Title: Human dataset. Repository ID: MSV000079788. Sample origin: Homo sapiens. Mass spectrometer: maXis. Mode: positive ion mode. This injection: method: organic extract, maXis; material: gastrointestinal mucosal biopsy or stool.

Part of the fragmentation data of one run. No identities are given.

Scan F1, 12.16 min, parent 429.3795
131.002  14,
149.099  13,
163.018  14,
163.114  20,
165.094  100,
175.111  10,
177.092  34,
178.096  11,
184.078  17,
191.004  10,
191.108  27,
199.030  12,
203.024  13,
204.115  11,
205.125  16,
205.160  11,
219.140  15,
232.149  14,
241.102  12,
317.251  11,
411.368  10,
429.377  18

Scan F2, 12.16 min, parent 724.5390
109.104  4,
119.089  6,
121.103  4,
125.002  4,
133.105  4,
143.087  3,
151.112  4,
165.174  4,
184.076  100,
185.081  27,
185.132  4,
186.081  4,
266.287  7,
335.260  7,
337.284  5,
361.281  31,
362.284  17,
364.265  11,
365.267  4,
584.513  4,
721.569  6,
722.565  5

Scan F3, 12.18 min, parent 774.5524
117.070  9,
131.087  7,
133.103  8,
145.102  8,
146.985  11,
161.131  9,
184.076  89,
185.134  7,
186.085  7,
187.149  8,
292.308  11,
385.280  100,
386.283  40,
390.279  33,
417.249  9,
476.319  12,
477.318  7,
478.337  13,
502.334  7,
504.356  8,
575.514  7,
634.537  7

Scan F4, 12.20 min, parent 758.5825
104.109  1,
125.002  8,
184.079  100,
185.079  25,
186.080  3,
496.344  1,
758.580  22

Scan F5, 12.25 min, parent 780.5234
124.996  3,
146.977  49,
147.979  1,
164.988  2,
184.067  100,
185.070  4,
239.228  1,
263.227  2,
441.221  1,
465.221  2,
466.224  1,
575.481  13,
576.484  6,
577.486  1,
597.464  34,
598.466  10,
599.470  3,
721.451  23,
722.455  9,
723.458  3,
780.523  30

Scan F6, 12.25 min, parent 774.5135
105.065  7,
119.082  8,
121.097  5,
131.079  8,
135.112  7,
145.095  6,
162.129  5,
171.109  5,
184.066  52,
185.071  7,
292.287  9,
305.273  5,
354.260  5,
385.259  100,
386.262  35,
387.264  7,
390.262  26,
391.265  6,
478.304  8,
597.459  4,
633.503  6,
634.514  7

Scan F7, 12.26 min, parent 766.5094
124.994  7,
146.976  14,
157.094  4,
164.002  5,
184.067  100,
185.072  9,
186.070  6,
203.172  4,
239.226  4,
339.277  8,
478.314  4,
502.315  4,
575.481  7,
597.464  7,
623.477  4,
625.493  32,
626.497  16,
627.503  6,
721.451  10,
722.449  4,
758.541  6,
759.553  3

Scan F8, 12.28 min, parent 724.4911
105.066  4,
107.080  4,
119.080  5,
121.095  4,
133.094  5,
135.110  4,
147.109  4,
171.107  4,
184.064  19,
185.067  3,
203.170  10,
266.270  11,
269.213  6,
279.253  15,
280.257  5,
330.263  4,
361.255  100,
362.258  20,
363.261  4,
364.242  23,
365.245  5,
583.478  9

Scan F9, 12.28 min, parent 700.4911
107.081  4,
109.096  4,
121.097  5,
135.111  7,
139.105  3,
184.064  25,
263.224  5,
266.272  12,
279.253  17,
306.265  4,
311.241  19,
312.243  5,
313.253  5,
337.256  100,
338.259  24,
339.263  3,
364.242  15,
365.242  3,
390.256  3,
438.272  3,
559.480  9,
563.476  5

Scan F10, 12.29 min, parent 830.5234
104.104  5,
143.075  5,
146.974  54,
181.020  7,
184.064  82,
184.111  5,
185.066  5,
203.170  6,
265.241  6,
339.271  17,
450.698  5,
625.486  14,
627.497  9,
647.466  100,
648.468  46,
649.473  11,
650.479  7,
771.452  47,
772.456  24,
772.561  5,
773.456  15,
830.523  73

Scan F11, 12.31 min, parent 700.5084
95.083  3,
97.062  2,
107.083  3,
109.098  3,
121.097  2,
135.114  4,
184.070  5,
263.228  3,
266.277  5,
267.280  3,
279.261  16,
280.265  3,
306.270  4,
311.250  9,
312.252  3,
337.264  100,
338.268  25,
339.272  3,
364.252  18,
365.253  4,
559.492  7,
560.494  3

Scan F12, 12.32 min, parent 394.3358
106.061  1,
133.974  1,
134.093  15,
135.095  2,
136.099  1,
292.053  1,
322.243  1,
323.253  4,
324.252  1,
394.336  100

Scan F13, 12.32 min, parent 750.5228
109.097  5,
119.083  5,
121.099  5,
131.084  6,
133.096  5,
135.112  6,
184.069  37,
266.278  6,
279.260  14,
361.265  14,
362.270  8,
364.252  22,
365.253  6,
385.264  6,
387.278  100,
388.283  20,
390.270  4,
609.504  8,
611.523  5,
704.450  7,
705.458  7,
747.494  8

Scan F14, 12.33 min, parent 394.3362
73.034  1,
106.062  1,
120.078  1,
134.093  14,
135.098  2,
142.985  1,
157.011  1,
168.028  1,
184.073  1,
188.999  1,
191.093  1,
246.944  1,
249.308  1,
251.204  1,
273.087  1,
282.213  1,
314.131  1,
322.245  2,
323.253  5,
363.951  1,
385.262  1,
394.336  100

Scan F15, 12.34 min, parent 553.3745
133.092  8,
136.104  9,
183.164  8,
207.147  10,
256.263  13,
263.189  8,
264.263  19,
265.233  8,
271.241  9,
282.270  17,
300.275  14,
312.162  8,
313.171  100,
314.175  15,
315.173  9,
318.292  8,
515.802  8,
521.502  11,
538.509  32,
539.503  13,
550.649  9,
553.370  37

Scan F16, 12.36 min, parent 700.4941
95.081  2,
109.096  2,
121.095  3,
123.112  2,
135.110  3,
147.110  2,
149.126  2,
163.140  2,
184.064  3,
263.224  4,
266.271  5,
279.254  8,
306.265  2,
311.243  4,
337.258  100,
338.261  19,
339.265  3,
364.242  15,
365.246  3,
438.276  2,
559.481  5,
560.484  3

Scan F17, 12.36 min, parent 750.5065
119.079  14,
121.096  8,
131.079  9,
133.095  10,
145.094  8,
184.065  69,
185.068  10,
203.170  18,
266.270  10,
279.253  11,
280.255  8,
292.287  7,
305.268  8,
361.256  73,
362.258  27,
364.243  22,
387.271  100,
388.273  34,
390.256  25,
609.490  25,
610.502  10,
611.505  9

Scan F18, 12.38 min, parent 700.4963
95.081  2,
109.096  3,
121.097  2,
123.111  2,
133.096  2,
135.111  3,
149.126  2,
161.126  2,
263.225  4,
266.272  6,
279.254  8,
306.263  4,
311.244  3,
337.259  100,
338.261  19,
339.265  3,
364.244  15,
365.247  3,
438.277  2,
559.482  5,
560.485  2,
561.493  2

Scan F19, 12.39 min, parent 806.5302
123.112  1,
124.994  2,
146.975  39,
184.065  100,
185.069  5,
263.224  2,
265.241  2,
465.212  1,
467.230  1,
502.304  1,
601.490  10,
602.493  4,
623.471  23,
624.476  9,
625.475  3,
747.459  20,
748.461  11,
749.464  3,
806.529  31

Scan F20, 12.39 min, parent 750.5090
107.082  6,
119.081  7,
121.096  13,
133.096  7,
184.065  53,
185.067  11,
203.170  16,
269.214  11,
279.257  7,
292.287  11,
305.270  9,
330.262  7,
361.257  100,
362.260  33,
364.244  9,
387.272  47,
388.274  10,
390.259  30,
391.261  10,
609.495  13,
610.497  7,
611.506  7

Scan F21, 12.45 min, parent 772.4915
120.960  11,
146.975  19,
164.003  27,
184.066  100,
185.068  20,
186.070  12,
333.275  9,
385.258  11,
386.259  10,
387.274  18,
390.263  11,
412.243  10,
463.203  9,
609.487  13,
627.512  27,
628.512  40,
629.513  21,
631.486  14,
632.491  9,
729.451  24,
730.455  13,
772.492  24

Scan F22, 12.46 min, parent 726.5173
109.097  13,
119.085  12,
121.098  12,
133.099  8,
161.127  10,
164.004  13,
184.066  10,
203.172  9,
266.275  8,
279.258  14,
306.270  8,
330.266  8,
337.263  100,
338.264  27,
361.263  48,
362.264  22,
364.247  17,
390.265  24,
583.485  8,
585.504  27,
586.508  15,
589.498  21

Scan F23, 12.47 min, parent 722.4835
97.064  4,
107.082  5,
109.100  4,
120.963  6,
133.097  4,
164.002  15,
184.068  100,
185.071  11,
203.172  5,
266.275  4,
279.258  10,
337.263  22,
361.262  33,
362.265  4,
364.249  9,
390.266  6,
439.208  5,
585.503  5,
679.443  8,
680.444  4,
720.528  4,
722.481  11

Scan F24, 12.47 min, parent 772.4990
120.962  10,
122.099  7,
124.995  8,
146.977  19,
161.125  7,
164.002  28,
176.989  9,
184.068  100,
185.070  31,
387.278  19,
390.264  13,
585.461  9,
586.466  10,
627.515  31,
628.516  44,
629.523  22,
631.482  11,
632.485  10,
710.455  8,
729.455  20,
769.530  17,
772.496  24

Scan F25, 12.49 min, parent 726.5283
95.084  6,
109.099  6,
119.084  5,
121.100  7,
151.145  5,
184.070  5,
279.264  7,
292.292  6,
305.278  7,
306.274  4,
337.267  100,
338.270  27,
339.278  12,
361.267  28,
362.268  10,
363.280  6,
364.254  6,
390.269  25,
464.301  5,
585.511  15,
586.516  7,
589.506  11

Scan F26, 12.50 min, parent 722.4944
97.063  5,
107.085  3,
109.100  4,
120.964  4,
121.099  4,
124.997  3,
135.115  4,
164.006  8,
184.070  100,
185.072  11,
186.074  4,
279.263  4,
337.267  39,
361.267  23,
363.282  4,
364.254  7,
390.269  9,
585.512  9,
679.450  9,
680.456  5,
720.553  7,
722.490  6

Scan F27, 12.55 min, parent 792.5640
91.061  6,
119.089  10,
125.001  6,
129.071  5,
133.106  7,
146.984  16,
159.117  7,
183.115  5,
184.076  100,
341.305  6,
385.282  7,
464.317  8,
651.542  84,
651.633  5,
652.543  40,
653.553  17,
729.490  8,
730.496  10,
731.502  12,
747.496  8,
789.557  19,
790.587  5

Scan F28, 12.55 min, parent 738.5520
119.088  12,
146.984  16,
157.105  8,
161.134  9,
175.114  8,
184.076  31,
189.131  8,
203.182  18,
269.230  9,
280.303  13,
293.286  18,
294.287  9,
330.278  9,
361.279  100,
362.280  27,
378.281  34,
379.283  11,
535.510  8,
597.528  16,
598.538  10,
679.472  10,
681.486  19

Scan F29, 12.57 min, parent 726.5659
95.089  5,
109.106  6,
119.089  5,
133.106  5,
135.121  6,
161.137  5,
263.244  5,
266.294  6,
279.278  6,
292.308  7,
305.295  5,
337.284  100,
338.288  25,
339.296  9,
361.286  8,
363.301  63,
364.272  9,
364.302  17,
365.275  6,
390.288  20,
585.541  12,
586.541  6

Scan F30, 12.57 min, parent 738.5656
105.074  6,
131.091  9,
145.106  8,
146.986  11,
147.123  9,
159.121  7,
173.139  8,
175.152  8,
184.079  12,
203.186  17,
245.235  7,
269.235  9,
280.309  12,
293.292  16,
361.285  100,
362.290  21,
363.291  10,
378.287  34,
452.331  8,
599.544  7,
679.486  7,
681.503  13

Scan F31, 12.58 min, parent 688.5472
135.120  22,
149.139  17,
184.079  72,
234.241  17,
239.247  20,
252.278  15,
266.285  18,
280.281  21,
282.292  15,
299.261  14,
311.268  41,
325.284  100,
326.284  25,
327.291  18,
339.299  76,
340.301  20,
364.275  24,
365.277  14,
547.535  24,
548.526  21,
549.534  19,
551.515  43

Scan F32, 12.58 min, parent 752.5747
107.089  10,
119.090  15,
131.091  12,
133.104  16,
164.014  16,
171.123  13,
184.079  32,
185.082  13,
201.169  11,
203.185  15,
279.277  14,
359.267  25,
360.271  13,
361.284  100,
362.288  32,
364.270  33,
387.301  95,
388.305  28,
390.287  33,
391.289  11,
609.541  22,
611.558  12

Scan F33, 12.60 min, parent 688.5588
135.125  11,
153.137  18,
155.017  11,
165.173  10,
184.082  47,
265.266  14,
266.294  18,
267.301  10,
279.279  27,
311.272  54,
313.285  16,
325.288  100,
326.296  27,
339.306  73,
350.263  15,
351.263  10,
364.279  39,
365.282  11,
378.293  13,
424.312  11,
547.531  11,
551.523  31

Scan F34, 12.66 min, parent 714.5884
109.109  5,
121.110  4,
125.007  3,
135.126  3,
137.140  3,
149.145  2,
184.085  36,
237.236  2,
239.252  9,
247.258  3,
265.268  10,
280.318  2,
282.296  4,
293.303  3,
308.315  6,
313.293  4,
337.295  18,
338.300  6,
339.308  6,
378.295  5,
577.556  100,
578.559  8

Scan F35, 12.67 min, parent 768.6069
105.079  2,
119.094  2,
125.009  4,
133.112  1,
146.991  4,
157.114  2,
184.086  100,
185.089  7,
185.143  1,
203.193  4,
267.286  2,
269.247  1,
330.301  3,
341.326  19,
342.331  4,
361.303  2,
395.339  2,
627.576  33,
628.579  19,
629.582  3,
630.583  2,
766.627  2

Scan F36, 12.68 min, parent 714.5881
95.092  4,
97.109  2,
109.110  5,
121.109  3,
123.125  3,
135.126  5,
149.143  2,
184.086  23,
239.252  6,
247.261  2,
263.260  2,
265.271  10,
308.315  6,
313.293  3,
337.295  15,
338.299  5,
339.311  2,
378.301  2,
379.306  2,
573.555  2,
577.556  100,
578.560  5

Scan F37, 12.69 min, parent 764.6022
105.076  3,
109.108  4,
111.123  2,
117.079  2,
125.008  2,
146.990  4,
184.085  100,
185.089  4,
203.192  6,
239.251  3,
267.282  3,
310.329  3,
330.297  3,
339.312  2,
341.327  19,
387.318  2,
577.554  24,
578.558  8,
579.559  3,
627.573  30,
705.526  4,
764.598  2

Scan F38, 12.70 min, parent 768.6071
109.109  2,
119.093  4,
133.110  2,
146.992  2,
147.126  2,
184.086  100,
185.089  7,
203.193  7,
267.287  3,
269.244  2,
310.330  3,
330.301  6,
331.308  2,
339.316  2,
341.328  29,
342.331  9,
361.297  3,
395.342  2,
627.576  49,
628.578  30,
629.586  5,
766.628  2

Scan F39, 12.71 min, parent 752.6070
123.126  9,
129.067  13,
133.113  14,
147.125  17,
149.139  9,
173.142  9,
184.085  25,
186.091  11,
305.303  11,
310.332  9,
361.297  23,
362.302  11,
363.312  100,
364.283  14,
364.317  36,
387.315  24,
388.315  14,
389.330  10,
390.302  38,
391.307  11,
549.524  9,
611.576  18

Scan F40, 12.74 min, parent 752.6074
95.092  12,
109.111  17,
121.108  18,
123.092  9,
133.107  20,
135.126  15,
161.143  16,
179.197  10,
184.084  22,
185.087  13,
189.181  10,
292.317  12,
361.295  11,
363.313  100,
364.316  40,
387.314  11,
389.328  24,
390.304  23,
391.301  11,
609.563  10,
611.584  24,
612.587  11

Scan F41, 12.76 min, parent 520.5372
135.124  14,
135.825  9,
136.127  13,
143.095  10,
155.149  11,
184.081  28,
215.096  11,
250.275  9,
254.234  10,
256.278  9,
264.283  100,
265.289  18,
271.159  11,
282.294  19,
444.150  10,
459.342  11,
463.959  12,
490.523  9,
503.491  11,
503.533  13,
507.576  9,
517.458  10

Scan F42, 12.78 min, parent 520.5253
93.072  7,
96.086  5,
107.089  5,
109.100  4,
181.993  4,
184.077  10,
192.800  4,
211.216  4,
223.152  4,
249.159  4,
252.278  11,
256.274  9,
264.277  100,
264.820  4,
265.163  4,
265.282  29,
266.283  9,
281.204  4,
282.290  13,
283.289  5,
326.096  4,
477.432  4

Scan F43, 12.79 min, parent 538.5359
252.277  12,
253.279  2,
256.270  2,
264.277  100,
265.280  21,
266.282  1,
282.287  15,
283.290  3,
520.525  2

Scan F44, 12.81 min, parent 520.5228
76.080  1,
111.089  1,
121.104  1,
158.115  1,
222.116  1,
222.247  1,
225.241  1,
236.254  1,
247.248  1,
252.274  10,
253.281  1,
256.269  2,
257.272  1,
264.219  1,
264.276  100,
265.279  22,
266.281  4,
282.288  18,
282.336  1,
283.288  4,
310.316  2,
520.529  2

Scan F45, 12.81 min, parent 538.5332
252.275  11,
253.278  3,
256.271  2,
264.276  100,
265.279  18,
266.282  2,
282.287  15,
283.289  3,
490.510  1,
502.509  1,
520.521  2

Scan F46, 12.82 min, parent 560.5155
97.107  5,
117.149  5,
137.136  6,
197.196  6,
237.078  5,
252.265  5,
255.260  5,
268.271  6,
272.294  5,
279.299  6,
284.180  5,
298.284  6,
302.318  5,
314.199  7,
332.236  5,
366.322  6,
422.276  6,
438.857  5,
505.524  9,
542.510  5,
558.510  9,
560.514  100

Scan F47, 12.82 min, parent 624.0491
125.997  1,
268.934  1,
269.943  1,
274.942  2,
291.946  2,
331.960  3,
336.957  1,
353.962  2,
393.982  4,
413.989  2,
415.983  3,
455.998  4,
457.994  1,
476.007  5,
478.004  5,
478.998  2,
496.016  1,
540.019  12,
541.020  2,
558.028  7,
622.046  100,
624.049  5

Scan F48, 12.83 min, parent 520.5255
121.107  2,
135.120  3,
184.080  2,
235.969  2,
250.259  2,
252.143  2,
252.276  15,
253.280  2,
254.294  2,
256.272  3,
264.276  100,
265.280  21,
266.287  3,
270.073  2,
282.290  22,
282.997  2,
283.291  2,
291.123  2,
490.512  4,
502.515  2,
517.383  3,
520.527  2

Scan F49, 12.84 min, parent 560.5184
61.936  7,
95.091  9,
111.046  8,
116.150  7,
186.228  14,
191.145  7,
211.210  9,
257.142  7,
310.143  9,
319.307  10,
321.011  8,
471.349  8,
499.463  9,
504.366  7,
505.540  7,
524.477  10,
538.523  7,
541.488  7,
542.497  6,
557.524  8,
558.466  6,
560.515  100

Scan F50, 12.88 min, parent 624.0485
125.995  1,
269.942  2,
274.940  1,
289.951  2,
290.935  1,
331.961  3,
333.955  1,
351.967  3,
352.952  1,
353.961  2,
393.980  5,
413.984  4,
415.978  3,
455.997  2,
457.991  1,
476.004  5,
477.999  7,
540.016  14,
541.019  2,
558.028  5,
622.043  100,
624.046  4

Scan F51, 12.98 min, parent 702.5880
107.094  9,
124.134  8,
127.925  9,
135.128  8,
153.150  11,
161.143  8,
184.082  15,
247.260  17,
261.279  13,
266.298  12,
266.329  9,
268.318  10,
279.286  18,
285.316  9,
308.319  8,
313.295  13,
325.290  8,
337.297  24,
339.312  100,
340.316  24,
341.329  8,
364.284  16

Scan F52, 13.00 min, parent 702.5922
97.074  7,
98.991  8,
119.096  8,
133.096  9,
147.129  7,
149.142  18,
163.158  18,
180.064  9,
195.072  7,
237.236  7,
249.266  8,
266.300  18,
337.295  21,
337.333  8,
338.305  7,
339.312  100,
340.313  38,
341.321  10,
364.289  24,
365.289  11,
561.561  24,
644.711  8

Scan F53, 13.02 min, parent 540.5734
252.296  7,
254.300  13,
255.304  10,
256.282  22,
264.287  16,
265.295  7,
266.303  41,
267.194  8,
277.739  7,
282.300  14,
283.313  9,
284.314  55,
285.316  17,
302.325  16,
303.330  9,
323.261  100,
324.265  13,
453.387  7,
522.559  29,
523.560  13,
524.578  11,
538.574  7

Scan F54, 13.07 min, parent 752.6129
129.063  25,
133.107  10,
147.133  10,
157.122  20,
163.122  12,
183.083  14,
185.084  11,
191.156  11,
238.140  11,
269.245  15,
288.263  14,
294.334  24,
307.317  15,
361.299  100,
362.302  33,
389.333  27,
390.339  15,
392.320  31,
423.301  11,
485.315  11,
487.323  11,
611.582  20

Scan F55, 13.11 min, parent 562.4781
249.239  8,
282.302  7,
330.261  6,
414.368  25,
415.377  7,
470.433  61,
471.434  29,
472.441  9,
508.486  71,
508.576  7,
509.490  11,
510.488  8,
526.234  6,
526.498  100,
527.508  30,
527.786  7,
528.493  13,
559.449  10,
559.555  27,
560.450  8,
560.562  15,
562.473  20

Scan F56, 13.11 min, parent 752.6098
95.095  14,
109.116  15,
133.109  14,
164.013  12,
167.154  12,
203.194  20,
213.188  12,
217.174  12,
243.234  15,
247.225  12,
269.243  15,
289.310  13,
307.331  18,
308.323  12,
330.308  12,
361.300  100,
362.302  22,
392.311  28,
405.273  15,
573.510  14,
616.229  12,
697.502  12

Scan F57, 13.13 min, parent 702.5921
95.092  9,
109.111  20,
111.127  11,
135.127  10,
139.123  12,
149.143  9,
163.157  10,
237.156  8,
262.278  8,
266.300  13,
279.288  23,
307.312  8,
308.318  9,
311.278  13,
313.302  10,
339.314  100,
339.379  7,
340.317  72,
364.285  38,
365.291  11,
438.327  7,
561.565  11

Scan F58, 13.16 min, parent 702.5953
95.092  8,
97.110  9,
109.111  9,
133.099  8,
135.127  7,
165.175  5,
223.266  6,
266.304  7,
279.286  8,
280.290  7,
284.324  9,
311.280  9,
313.295  12,
339.314  100,
339.375  5,
340.319  24,
341.321  6,
364.285  37,
438.331  6,
561.561  11,
562.564  6,
685.590  6

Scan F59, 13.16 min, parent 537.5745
126.037  6,
133.094  4,
149.119  4,
199.078  6,
254.298  4,
255.282  4,
257.277  3,
264.290  6,
265.286  3,
266.305  4,
267.891  4,
281.313  15,
282.300  100,
283.303  15,
299.326  21,
300.322  9,
310.350  4,
323.261  5,
426.420  3,
481.388  3,
534.540  5,
535.367  14

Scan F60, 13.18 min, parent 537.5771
164.977  7,
170.069  6,
179.141  6,
242.244  7,
255.271  8,
264.288  16,
266.299  6,
270.301  7,
281.318  16,
282.301  100,
283.303  16,
299.327  21,
299.365  6,
311.334  6,
318.819  6,
323.260  7,
349.270  6,
357.247  7,
424.318  6,
502.556  6,
522.573  7,
535.361  16

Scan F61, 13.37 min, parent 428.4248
99.090  5,
124.034  7,
177.107  5,
188.128  4,
245.200  4,
255.110  5,
309.298  4,
313.167  5,
324.346  5,
328.126  4,
347.029  4,
354.437  5,
356.337  5,
370.349  4,
377.000  6,
387.176  5,
398.833  6,
410.336  4,
412.380  4,
413.301  4,
413.391  4,
428.424  100

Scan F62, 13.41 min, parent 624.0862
126.004  2,
229.950  2,
245.956  2,
249.000  2,
272.962  2,
287.963  2,
311.972  2,
331.986  3,
333.844  2,
351.990  3,
353.994  2,
394.004  3,
414.010  6,
416.007  2,
456.024  3,
476.034  7,
478.031  6,
479.016  2,
540.054  12,
558.065  6,
622.081  100,
624.086  2

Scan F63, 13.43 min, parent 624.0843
126.003  3,
269.960  3,
286.962  2,
289.969  3,
291.971  3,
331.985  3,
333.970  2,
351.992  3,
374.002  2,
394.007  4,
395.994  3,
416.006  3,
456.028  3,
476.035  3,
478.031  7,
479.021  3,
496.051  3,
540.052  16,
541.060  4,
558.061  8,
622.083  100,
622.181  4
